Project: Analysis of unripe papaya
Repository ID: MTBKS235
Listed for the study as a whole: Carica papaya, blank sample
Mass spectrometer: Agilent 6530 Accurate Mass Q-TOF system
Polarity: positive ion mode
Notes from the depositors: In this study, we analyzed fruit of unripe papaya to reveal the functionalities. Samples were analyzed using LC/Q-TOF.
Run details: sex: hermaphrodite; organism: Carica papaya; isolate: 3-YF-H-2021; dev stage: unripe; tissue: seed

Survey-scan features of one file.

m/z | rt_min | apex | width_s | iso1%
922.010 | 0.46 | 4.3e4 | 1 | 18
121.051 | 0.46 | 4.1e3 | 1 | -
158.963 | 1.54 | 6.4e3 | 62 | -
146.164 | 1.55 | 1.5e4 | 6 | 11
308.215 | 1.57 | 1.4e4 | 7 | 18
200.938 | 1.65 | 6.8e3 | 7 | -
69.983 | 1.65 | 4.4e3 | 7 | -
128.024 | 1.65 | 2.9e4 | 7 | -
296.942 | 1.65 | 7.8e3 | 7 | -
426.907 | 1.65 | 6.1e3 | 2 | -
640.878 | 1.65 | 6.1e3 | 5 | -
114.986 | 1.65 | 4.8e3 | 8 | -
425.950 | 1.65 | 4.6e3 | 6 | -
129.021 | 1.65 | 2.2e4 | 8 | -
312.918 | 1.65 | 1.1e4 | 6 | -
398.903 | 1.65 | 7.6e3 | 5 | -
410.920 | 1.65 | 6.8e3 | 5 | -
83.034 | 1.65 | 6.3e3 | 7 | -
298.939 | 1.65 | 4.3e3 | 7 | -
411.921 | 1.65 | 4.2e3 | 6 | -
151.034 | 1.66 | 1.5e5 | 7 | -
112.006 | 1.66 | 5.3e4 | 7 | -
198.938 | 1.66 | 4.0e4 | 6 | 17
143.000 | 1.66 | 3.3e4 | 8 | 7
183.962 | 1.66 | 3.0e4 | 6 | -
243.001 | 1.66 | 1.5e4 | 6 | -
267.012 | 1.66 | 1.4e4 | 6 | 21
299.043 | 1.66 | 5.2e3 | 7 | -
138.972 | 1.66 | 5.1e3 | 5 | -
424.953 | 1.66 | 4.3e3 | 6 | -
110.008 | 1.66 | 3.0e5 | 7 | -
223.987 | 1.66 | 1.9e5 | 6 | -
127.023 | 1.66 | 1.5e5 | 7 | -
182.961 | 1.66 | 1.0e5 | 6 | -
225.986 | 1.66 | 6.1e4 | 6 | 18
125.985 | 1.66 | 5.7e4 | 7 | -
241.002 | 1.66 | 4.6e4 | 6 | -
239.965 | 1.66 | 2.2e4 | 6 | -
282.029 | 1.66 | 2.2e4 | 6 | -
242.002 | 1.66 | 1.7e4 | 6 | -
266.015 | 1.66 | 1.4e4 | 6 | -
384.924 | 1.66 | 1.2e4 | 6 | -
270.945 | 1.66 | 8.0e3 | 6 | -
423.951 | 1.66 | 6.4e3 | 6 | -
70.980 | 1.66 | 5.4e3 | 7 | -
440.965 | 1.66 | 5.1e3 | 5 | -
638.878 | 1.66 | 4.6e3 | 5 | -
442.962 | 1.66 | 4.5e3 | 5 | -
400.901 | 1.66 | 4.4e3 | 5 | -
641.877 | 1.66 | 4.0e3 | 5 | -
168.049 | 1.67 | 8.1e4 | 7 | 21
224.988 | 1.67 | 6.0e4 | 6 | -
265.013 | 1.67 | 4.4e4 | 6 | -
184.959 | 1.67 | 3.3e4 | 6 | -
185.064 | 1.67 | 2.0e4 | 7 | 23
268.946 | 1.67 | 1.5e4 | 6 | -
413.210 | 1.67 | 9.3e3 | 8 | -
283.030 | 1.67 | 8.0e3 | 6 | -
284.028 | 1.67 | 7.5e3 | 6 | -
184.022 | 1.67 | 5.2e3 | 7 | -
385.923 | 1.67 | 5.1e3 | 6 | -
639.879 | 1.67 | 4.2e3 | 5 | -
84.959 | 1.67 | 5.1e4 | 7 | -
153.032 | 1.67 | 2.4e4 | 7 | 8
66.019 | 1.67 | 2.2e4 | 7 | -
255.937 | 1.67 | 1.4e4 | 7 | -
214.913 | 1.67 | 1.1e4 | 7 | -
256.978 | 1.67 | 1.1e4 | 5 | -
383.926 | 1.67 | 9.6e3 | 5 | -
269.947 | 1.67 | 6.7e3 | 6 | -
412.920 | 1.67 | 4.3e3 | 6 | -
111.009 | 1.67 | 5.7e4 | 7 | -
152.035 | 1.67 | 2.8e4 | 7 | -
251.158 | 1.67 | 2.5e4 | 7 | -
68.982 | 1.67 | 1.9e4 | 7 | -
382.925 | 1.67 | 1.5e4 | 6 | -
68.017 | 1.67 | 5.6e3 | 7 | -
337.961 | 1.67 | 4.2e3 | 6 | -
272.950 | 1.68 | 5.9e3 | 7 | 27
67.020 | 1.68 | 5.5e3 | 8 | -
185.961 | 1.68 | 5.3e3 | 6 | -
426.907 | 1.68 | 5.0e3 | 2 | -
131.127 | 1.71 | 7.2e3 | 5 | -
246.175 | 1.74 | 4.2e3 | 5 | 22
326.124 | 1.76 | 1.9e4 | 3 | 16
147.111 | 1.76 | 7.4e4 | 3 | -
130.085 | 1.77 | 2.2e4 | 4 | -
164.073 | 1.77 | 9.2e4 | 4 | 8
102.054 | 1.77 | 2.5e4 | 4 | 5
309.163 | 1.77 | 2.4e4 | 4 | -
308.114 | 1.77 | 5.3e3 | 3 | -
156.075 | 1.77 | 7.1e4 | 3 | 9
318.127 | 1.77 | 1.1e4 | 3 | -
148.114 | 1.77 | 5.3e3 | 4 | -
300.117 | 1.77 | 4.6e3 | 3 | 20
175.117 | 1.78 | 1.2e5 | 4 | 8
342.137 | 1.78 | 3.2e4 | 3 | 14
189.158 | 1.79 | 4.9e4 | 5 | 11
180.085 | 1.79 | 2.0e4 | 4 | 7
337.169 | 1.79 | 6.9e3 | 4 | -
213.073 | 1.80 | 1.4e4 | 5 | 11
231.987 | 1.80 | 7.6e3 | 3 | 10
140.009 | 1.80 | 5.2e3 | 5 | -
223.023 | 1.80 | 5.0e3 | 2 | -
320.864 | 1.81 | 6.5e3 | 4 | 26
251.029 | 1.81 | 1.4e4 | 4 | -
302.061 | 1.81 | 7.2e3 | 5 | 12
227.113 | 1.82 | 4.5e3 | 5 | -
418.951 | 1.82 | 4.0e3 | 3 | 14
528.752 | 1.82 | 4.8e3 | 3 | -
358.832 | 1.82 | 4.3e3 | 3 | -
274.871 | 1.83 | 1.1e4 | 3 | -
442.793 | 1.83 | 7.1e3 | 3 | -
376.804 | 1.83 | 4.0e3 | 3 | -
526.754 | 1.83 | 1.0e4 | 3 | -
710.649 | 1.83 | 8.8e3 | 2 | 12
794.611 | 1.83 | 6.0e3 | 2 | -
610.714 | 1.83 | 5.1e3 | 3 | -
878.576 | 1.83 | 4.3e3 | 2 | -
290.845 | 1.84 | 1.2e5 | 3 | 4
122.924 | 1.84 | 9.7e4 | 3 | 1
206.884 | 1.84 | 5.9e4 | 3 | 2
542.728 | 1.84 | 5.2e4 | 3 | 8
458.767 | 1.84 | 3.6e4 | 3 | 8
626.689 | 1.84 | 1.3e4 | 2 | 9
374.806 | 1.84 | 1.1e4 | 3 | -
546.725 | 1.84 | 6.0e3 | 3 | -
265.109 | 1.84 | 4.8e3 | 6 | -
796.618 | 1.84 | 4.8e3 | 2 | -
294.842 | 1.84 | 4.3e3 | 3 | -
544.809 | 1.85 | 1.4e4 | 1 | -
218.041 | 1.85 | 3.4e4 | 5 | 10
628.774 | 1.85 | 1.8e4 | 2 | 13
460.852 | 1.85 | 1.7e4 | 2 | 9
266.157 | 1.85 | 9.2e3 | 3 | 14
546.813 | 1.85 | 5.9e3 | 1 | -
642.792 | 1.85 | 4.2e3 | 2 | -
712.733 | 1.85 | 4.1e3 | 1 | -
292.931 | 1.86 | 3.2e4 | 2 | -
376.893 | 1.86 | 1.9e4 | 2 | 8
294.930 | 1.86 | 7.2e3 | 2 | -
630.857 | 1.86 | 5.3e3 | 1 | -
558.830 | 1.86 | 4.3e3 | 1 | -
380.093 | 1.86 | 4.4e4 | 6 | -
546.899 | 1.86 | 8.2e3 | 1 | 15
390.910 | 1.86 | 8.0e3 | 2 | 10
306.948 | 1.86 | 6.6e3 | 2 | -
560.914 | 1.86 | 5.2e3 | 1 | -
208.971 | 1.86 | 1.3e5 | 2 | 5
462.939 | 1.86 | 9.3e3 | 2 | -
476.956 | 1.86 | 7.1e3 | 1 | -
382.092 | 1.86 | 4.7e3 | 6 | -
378.979 | 1.87 | 7.5e4 | 1 | 12
222.987 | 1.87 | 4.8e4 | 2 | 6
262.067 | 1.87 | 2.6e4 | 3 | 9
192.997 | 1.87 | 5.2e3 | 3 | -
392.995 | 1.87 | 4.4e4 | 1 | 12
563.004 | 1.87 | 1.5e4 | 1 | 20
548.989 | 1.87 | 1.2e4 | 1 | 17
381.085 | 1.87 | 8.6e3 | 2 | -
733.011 | 1.87 | 6.7e3 | 1 | -
407.010 | 1.87 | 6.3e3 | 1 | -
718.999 | 1.87 | 5.5e3 | 1 | -
577.019 | 1.87 | 5.4e3 | 1 | -
363.006 | 1.87 | 4.2e3 | 2 | -
371.023 | 1.88 | 1.1e4 | 2 | -
541.031 | 1.88 | 6.0e3 | 2 | 27
555.047 | 1.88 | 4.4e3 | 2 | -
171.015 | 1.88 | 5.5e4 | 2 | 6
162.075 | 1.88 | 3.0e4 | 3 | 8
385.039 | 1.88 | 5.7e3 | 2 | -
155.041 | 1.88 | 4.1e3 | 2 | -
185.031 | 1.89 | 1.1e5 | 2 | 7
167.020 | 1.89 | 1.0e4 | 2 | -
222.028 | 1.89 | 7.2e3 | 3 | -
326.127 | 1.89 | 6.3e3 | 2 | 22
169.055 | 1.89 | 5.4e3 | 2 | -
318.125 | 1.89 | 4.2e3 | 2 | -
333.067 | 1.89 | 6.9e4 | 3 | 12
342.137 | 1.89 | 6.6e4 | 3 | 14
347.082 | 1.89 | 4.0e4 | 3 | 15
224.111 | 1.89 | 3.7e4 | 3 | 11
206.101 | 1.89 | 1.1e4 | 3 | -
337.169 | 1.89 | 1.1e4 | 3 | 15
287.082 | 1.89 | 4.9e3 | 4 | -
324.127 | 1.89 | 4.1e3 | 4 | -
433.149 | 1.90 | 5.0e3 | 3 | 41
301.098 | 1.90 | 4.9e3 | 4 | -
447.164 | 1.90 | 4.5e3 | 4 | 43
304.147 | 1.90 | 3.9e3 | 4 | -
133.060 | 1.91 | 6.8e5 | 5 | -
116.034 | 1.91 | 3.6e4 | 5 | 6
74.024 | 1.91 | 1.0e4 | 6 | -
220.080 | 1.91 | 7.3e3 | 7 | -
87.055 | 1.91 | 4.6e4 | 5 | -
134.058 | 1.91 | 4.1e4 | 6 | 14
184.072 | 1.91 | 3.2e4 | 5 | -
268.104 | 1.91 | 1.1e4 | 5 | -
88.041 | 1.91 | 8.3e3 | 6 | -
258.108 | 1.91 | 6.8e3 | 6 | -
